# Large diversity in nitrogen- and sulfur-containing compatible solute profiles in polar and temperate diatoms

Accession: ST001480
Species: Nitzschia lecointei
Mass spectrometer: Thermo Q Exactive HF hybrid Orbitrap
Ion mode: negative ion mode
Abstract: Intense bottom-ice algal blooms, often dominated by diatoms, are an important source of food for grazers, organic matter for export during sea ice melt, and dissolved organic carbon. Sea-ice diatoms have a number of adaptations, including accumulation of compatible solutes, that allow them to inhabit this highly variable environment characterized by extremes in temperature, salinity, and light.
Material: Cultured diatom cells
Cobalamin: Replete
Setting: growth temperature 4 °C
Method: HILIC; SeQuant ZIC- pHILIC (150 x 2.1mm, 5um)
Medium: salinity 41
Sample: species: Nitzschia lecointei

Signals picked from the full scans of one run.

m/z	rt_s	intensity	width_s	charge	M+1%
116.927	283	1.7e6	18	-	-
60.983	283	1.1e6	17	-	-
106.040	291	4.3e6	11	-	-
109.040	294	8.0e5	25	-	-
179.087	298	2.3e6	39	-	-
60.983	304	1.3e6	18	-	-
60.984	304	8.9e5	10	-	-
194.905	310	9.2e5	127	-	-
61.987	312	3.1e6	10	-	-
61.115	312	7.8e5	13	-	-
116.927	314	2.8e6	87	-	-
60.983	315	1.1e6	7	-	-
94.980	323	1.2e7	383	1	1
60.869	323	7.3e5	4	-	-
134.046	325	3.4e6	23	-	-
139.031	326	1.7e6	25	-	-
60.983	330	1.2e6	20	-	-
61.001	333	9.4e5	14	-	-
106.040	338	6.1e6	5	1	6
107.035	338	1.5e6	5	-	-
132.056	338	9.7e5	4	-	-
109.040	338	9.4e5	6	-	-
91.029	338	8.7e5	4	-	-
61.987	341	4.0e6	19	-	-
60.983	341	1.1e6	4	-	-
106.040	344	5.0e6	5	-	-
60.983	344	1.2e6	10	-	-
61.995	348	1.0e7	528	-	-
106.040	350	4.2e6	5	-	-
60.869	351	7.6e5	11	-	-
61.987	352	2.7e6	4	-	-
61.115	352	7.6e5	51	-	-
60.983	353	1.1e6	12	-	-
61.987	360	3.0e6	24	-	-
106.040	363	8.3e6	6	1	5
83.024	363	3.0e6	6	-	-
107.035	363	1.9e6	6	-	-
109.040	363	1.5e6	8	-	-
91.029	363	1.0e6	6	-	-
82.040	363	1.0e6	5	-	-
65.013	363	9.0e5	8	-	-
145.051	363	8.8e5	4	-	-
60.983	365	1.3e6	17	-	-
61.001	375	1.2e6	16	-	-
106.040	377	5.9e6	4	-	-
107.035	377	1.4e6	4	-	-
60.983	377	1.2e6	6	-	-
132.056	377	1.1e6	4	-	-
164.071	379	2.3e6	32	1	10
116.927	382	2.3e6	18	-	-
60.983	383	1.1e6	16	-	-
61.987	385	2.7e6	11	-	-
76.969	385	1.4e6	346	-	-
83.024	394	1.2e6	10	-	-
116.927	395	2.1e6	7	-	-
60.983	397	1.1e6	8	-	-
61.987	399	3.0e6	7	-	-
61.001	399	1.1e6	11	-	-
60.983	403	1.1e6	5	-	-
61.987	406	3.4e6	10	-	-
60.869	410	7.4e5	7	-	-
60.983	411	1.3e6	13	-	-
172.957	413	8.9e5	93	-	-
61.987	413	3.6e6	5	-	-
61.001	413	1.3e6	29	-	-
106.040	414	7.0e6	6	-	-
107.035	414	1.6e6	6	-	-
132.056	414	9.7e5	5	-	-
91.029	414	9.2e5	6	-	-
249.977	414	7.5e5	358	-	-
116.927	416	2.3e6	26	-	-
126.997	417	1.1e6	35	-	-
106.040	420	1.1e7	6	1	6
107.035	420	2.3e6	7	-	-
109.040	420	1.7e6	4	-	-
91.029	420	1.5e6	4	-	-
145.051	420	1.0e6	6	-	-
82.040	420	9.8e5	4	-	-
120.056	420	9.4e5	7	-	-
65.013	420	7.9e5	5	-	-
92.024	420	7.8e5	6	-	-
132.056	423	1.5e6	7	-	-
118.040	423	8.1e5	5	-	-
171.067	423	7.9e5	6	-	-
105.045	423	7.9e5	7	-	-
121.051	423	7.4e5	7	-	-
140.918	429	1.4e6	7	-	-
60.983	435	1.2e6	21	-	-
128.034	437	1.6e6	29	-	-
60.983	441	1.0e6	8	-	-
61.001	443	1.1e6	4	-	-
305.680	449	7.7e5	46	-	-
78.918	450	4.4e7	40	-	-
178.844	450	3.4e6	38	-	-
180.842	451	3.4e6	40	-	-
160.842	451	1.4e6	22	-	-
60.983	451	1.2e6	24	-	-
180.827	451	1.1e6	15	-	-
182.824	452	2.5e6	16	-	-
184.822	452	1.2e6	16	-	-
106.040	453	8.4e6	4	-	-
107.035	453	2.0e6	4	-	-
83.024	453	1.7e6	5	-	-
109.040	453	1.4e6	5	-	-
61.001	453	1.1e6	6	-	-
91.029	453	1.0e6	4	-	-
145.051	453	7.8e5	5	-	-
142.916	454	3.7e6	47	-	-
130.086	454	1.2e6	22	-	-
80.916	455	5.1e7	40	-	-
254.882	455	7.6e5	17	-	-
140.918	456	3.9e6	43	-	-
303.682	456	1.4e6	46	-	-
301.684	456	1.3e6	46	-	-
61.001	459	1.3e6	19	-	-
116.071	460	1.3e6	5	-	-
197.995	461	1.4e6	13	-	-
61.115	461	7.9e5	17	-	-
277.922	461	7.5e5	12	-	-
195.998	462	1.4e6	12	-	-
106.040	468	5.9e6	4	-	-
107.035	468	1.6e6	4	-	-
178.072	473	5.8e6	18	1	7
60.869	473	7.7e5	20	-	-
116.071	474	6.2e6	17	1	6
61.000	474	1.2e6	15	-	-
140.918	476	1.8e6	14	-	-
60.983	476	1.1e6	23	-	-
62.996	477	7.4e6	528	-	-
60.008	480	1.9e6	64	-	-
107.035	482	2.1e6	4	-	-
145.051	482	8.7e5	4	-	-
60.983	483	8.9e5	5	-	-
301.683	483	1.1e6	13	-	-
428.091	484	5.1e6	11	1	14
60.983	484	1.3e6	15	-	-
303.682	486	1.3e6	14	-	-
60.992	487	6.3e8	530	-	-
128.034	487	1.0e6	62	-	-
106.040	489	7.7e6	7	1	6
107.035	489	2.2e6	7	-	-
83.024	489	1.5e6	9	-	-
132.056	489	1.4e6	7	-	-
109.040	489	1.3e6	9	-	-
91.029	489	1.0e6	8	-	-
145.051	489	7.8e5	7	-	-
61.115	495	7.8e5	11	-	-
60.869	495	7.6e5	6	-	-
203.082	499	1.6e6	24	1	14
145.051	499	1.0e6	5	-	-
65.013	499	7.5e5	5	-	-
130.040	499	7.3e5	5	-	-
60.983	504	8.8e5	5	-	-
169.833	504	7.5e5	31	-	-
135.894	506	7.4e5	39	-	-
311.012	509	2.1e6	37	1	8
134.894	511	5.1e6	48	-	-
332.994	511	1.7e6	41	-	-
136.891	512	1.9e6	37	-	-
132.867	512	8.9e5	20	-	-
60.983	522	1.0e6	20	-	-
212.960	528	7.3e5	54	-	-
79.956	535	1.1e6	36	-	-
145.051	544	8.0e5	6	-	-
80.916	547	1.9e6	4	-	-
78.918	547	1.7e6	4	-	-
92.927	547	1.2e6	40	-	-
94.924	547	9.2e5	45	-	-
79.956	547	1.4e6	16	-	-
61.987	558	1.7e6	6	-	-
256.094	559	7.4e5	16	1	16
92.927	560	1.2e6	8	-	-
79.956	563	2.2e6	13	-	-
155.001	564	2.6e8	45	1	3
156.001	564	2.1e6	37	-	-
136.990	564	1.6e6	30	-	-
61.987	565	2.0e6	4	-	-
72.942	566	1.1e6	23	-	-
94.924	567	1.1e6	11	-	-
114.055	570	3.3e6	14	-	-
92.927	573	1.8e6	26	-	-
208.934	573	1.2e6	22	-	-
157.036	574	1.2e6	11	-	-
94.924	574	1.2e6	13	-	-
132.867	576	2.7e6	23	-	-
134.864	576	2.0e6	4	-	-
136.862	576	7.9e5	4	-	-
61.987	578	1.8e6	13	-	-
180.066	584	8.6e5	16	-	-
70.945	585	1.6e6	33	-	-
72.942	586	1.4e6	19	-	-
94.924	587	7.3e5	10	-	-
154.017	593	1.2e8	13	1	3
79.956	593	9.9e5	13	-	-
167.013	594	4.6e7	18	1	3
96.969	594	7.8e6	78	-	-
98.966	594	3.4e6	71	-	-
132.867	594	8.7e5	24	-	-
322.039	597	3.6e6	7	1	6
309.044	597	2.6e6	8	1	7
129.018	598	7.8e6	10	1	5
135.029	598	4.8e7	15	1	4
191.019	598	3.9e6	8	1	6
165.040	598	1.4e6	11	-	-
75.008	598	9.4e5	18	-	-
85.028	598	8.1e5	11	-	-
60.983	604	1.1e6	19	-	-
80.964	604	9.0e5	44	-	-
132.056	606	1.4e6	12	-	-
145.051	606	7.4e5	19	-	-
61.000	610	1.1e6	19	-	-
91.029	611	9.2e5	11	-	-
106.040	612	6.2e6	21	-	-
107.035	612	2.1e6	19	-	-
71.013	614	3.3e6	14	1	5
115.003	614	2.0e6	13	-	-
109.040	616	1.2e6	20	-	-
245.043	618	4.9e7	13	1	7
320.173	618	5.1e6	16	1	15
60.983	621	1.1e6	9	-	-
286.189	621	9.0e6	19	1	13
289.070	629	2.1e6	10	1	14
61.000	629	1.1e6	34	-	-
253.093	630	1.2e7	12	1	10
107.035	631	2.0e6	6	-	-
145.051	631	1.1e6	4	-	-
60.983	632	1.2e6	10	-	-
195.051	634	7.0e6	13	1	7
124.006	634	2.6e6	13	-	-
273.121	634	1.1e6	14	-	-
175.061	636	3.7e6	12	1	7
165.040	636	2.6e6	15	-	-
61.987	636	1.9e6	51	-	-
61.000	636	1.1e6	12	-	-
234.135	636	3.2e6	13	1	12
106.040	639	5.8e6	6	1	5
128.032	639	2.5e6	12	-	-
76.969	639	2.2e6	55	-	-
107.035	639	2.1e6	5	-	-
118.050	639	1.6e6	7	1	5
132.056	639	1.3e6	7	-	-
145.051	639	7.3e5	6	-	-
83.024	642	1.3e6	10	-	-
94.980	643	1.6e7	80	-	-
61.001	643	1.2e6	25	-	-
60.983	643	1.0e6	14	-	-
95.979	643	9.0e5	60	-	-
316.163	647	9.1e5	13	1	14
172.957	648	4.5e6	40	-	-
154.947	649	1.9e6	40	-	-
118.040	651	7.4e5	5	-	-
131.035	651	7.3e5	4	-	-
116.928	652	1.0e6	22	-	-
121.029	655	2.1e6	16	-	-
165.019	656	5.7e6	15	1	8
106.040	657	5.0e6	9	-	-
107.035	657	1.7e6	3	-	-
109.040	657	1.1e6	9	-	-
132.056	657	8.3e5	9	-	-
241.012	659	1.3e6	11	-	-
60.983	661	1.2e6	19	-	-
194.905	661	7.3e5	31	-	-
60.869	663	7.5e5	17	-	-
61.115	663	7.4e5	35	-	-
60.983	665	1.1e6	11	-	-
155.058	666	2.2e6	18	-	-
88.039	666	7.8e5	15	-	-
154.061	667	1.6e6	19	-	-
61.987	668	2.8e6	42	-	-
107.035	668	1.6e6	4	-	-
272.173	672	3.5e6	14	1	13
267.073	672	9.1e5	12	-	-
61.001	672	8.6e5	6	-	-
132.056	681	1.6e6	8	-	-
106.040	682	6.3e6	8	1	5
107.035	682	2.1e6	7	-	-
91.029	682	8.7e5	8	-	-
145.051	682	8.0e5	6	-	-
65.013	682	7.3e5	4	-	-
167.043	682	7.3e5	14	-	-
299.098	683	8.0e5	11	-	-
313.114	684	8.8e5	12	-	-
131.045	685	6.2e6	19	1	5
60.983	686	1.2e6	27	-	-
113.035	686	1.1e6	19	-	-
145.061	687	2.4e7	15	1	5
127.050	687	2.1e6	14	1	7
402.165	689	7.8e5	11	1	16
61.000	691	1.3e6	25	-	-
78.958	691	1.0e6	12	-	-
171.006	692	1.1e7	12	1	3
256.096	692	3.1e6	13	1	11
241.012	692	9.1e5	12	-	-
318.096	693	7.4e6	13	1	11
197.022	693	2.7e6	13	1	7
60.983	694	1.1e6	5	-	-
188.056	697	7.1e6	10	1	7
60.983	697	1.1e6	6	-	-
107.035	698	1.2e6	4	-	-
106.040	698	5.0e6	9	-	-
172.957	704	1.1e6	10	-	-
61.115	704	7.7e5	16	-	-
60.869	704	7.2e5	19	-	-
351.042	705	1.8e6	16	1	11
104.034	705	1.1e6	11	-	-
60.983	706	1.2e6	11	-	-
61.001	707	1.3e6	6	-	-
346.056	707	9.5e5	17	-	-
61.000	710	1.4e6	56	-	-
60.983	713	1.1e6	4	-	-
242.080	714	1.2e6	10	-	-
317.055	715	2.3e7	11	1	10
174.040	715	1.8e6	10	-	-
146.045	716	3.9e7	14	1	5
128.034	716	6.1e6	13	1	6
102.055	716	5.1e6	14	1	6
315.082	716	1.1e6	13	1	18
488.163	716	8.3e5	14	1	24
60.983	717	1.3e6	12	-	-
168.027	717	9.3e5	20	-	-
329.031	718	2.0e6	13	1	11
164.011	718	1.0e6	11	2	14
61.002	720	8.2e5	11	-	-
60.983	723	1.3e6	25	-	-
214.048	725	2.8e6	12	-	-
61.115	725	8.7e5	22	-	-
60.869	725	8.0e5	12	-	-
132.029	727	1.6e7	12	1	4
88.039	727	1.8e6	13	-	-
193.071	731	3.9e6	12	1	7
106.040	736	4.8e6	5	-	-
121.043	737	7.5e6	10	1	5
147.029	737	1.7e6	15	1	9
117.018	738	3.6e6	10	-	-
171.015	738	1.7e6	12	-	-
145.013	739	2.6e7	12	1	5
101.023	739	9.1e6	12	1	5
167.997	740	1.4e6	12	-	-
60.869	743	7.5e5	5	-	-
83.024	746	1.4e6	19	-	-
106.040	747	8.6e6	4	1	4
107.035	747	2.8e6	4	-	-
132.056	747	1.6e6	4	-	-
109.040	747	1.4e6	10	-	-
131.035	747	1.2e6	5	-	-
145.051	747	1.2e6	4	-	-
118.040	747	1.2e6	7	-	-
120.056	747	1.2e6	4	-	-
91.029	747	1.1e6	4	-	-
105.045	747	1.0e6	4	-	-
130.040	747	9.6e5	5	-	-
157.051	747	8.5e5	5	-	-
121.051	747	8.0e5	4	-	-
171.067	747	7.4e5	4	-	-
60.983	750	1.2e6	4	-	-
60.983	754	1.3e6	15	-	-
172.957	756	9.4e5	29	-	-
244.142	757	7.6e5	12	-	-
165.019	760	2.9e6	12	1	8
116.928	761	7.4e5	34	-	-
61.001	765	1.2e6	42	-	-
134.046	765	9.7e5	13	-	-
90.970	767	1.6e6	98	-	-
133.013	768	7.7e6	14	-	-
60.983	769	1.2e6	12	-	-
61.000	772	1.3e6	24	-	-
478.142	774	7.9e5	13	-	-
415.146	775	1.2e7	11	1	18
437.128	775	9.4e5	13	1	15
333.060	776	1.1e6	12	1	8
60.869	776	7.4e5	8	-	-
106.040	777	9.1e6	8	1	6
107.035	777	2.4e6	8	-	-
109.040	777	1.9e6	8	-	-
83.024	777	1.7e6	4	-	-
132.056	777	1.4e6	15	-	-
91.029	777	1.3e6	8	-	-
145.051	777	1.1e6	8	-	-
65.013	777	1.1e6	5	-	-
131.035	777	9.0e5	7	-	-
136.051	777	8.7e5	4	-	-
120.056	777	7.3e5	8	-	-
60.983	778	1.1e6	6	-	-
451.123	778	1.1e6	4	-	-
60.982	781	9.8e5	5	-	-
106.040	785	6.1e6	5	-	-
145.051	785	7.9e5	6	-	-
212.075	786	3.8e7	694	1	11
60.983	789	8.3e5	4	-	-
156.012	790	7.7e6	706	-	-
65.013	791	1.4e6	4	-	-
273.157	795	2.8e6	14	1	12
60.983	795	1.3e6	11	-	-
175.035	795	7.3e5	10	-	-
301.163	796	9.2e7	13	1	12
603.334	796	3.0e6	12	1	27
132.029	797	7.7e5	15	-	-
61.001	798	1.2e6	26	-	-
323.145	798	8.0e5	24	-	-
60.869	798	7.7e5	20	-	-
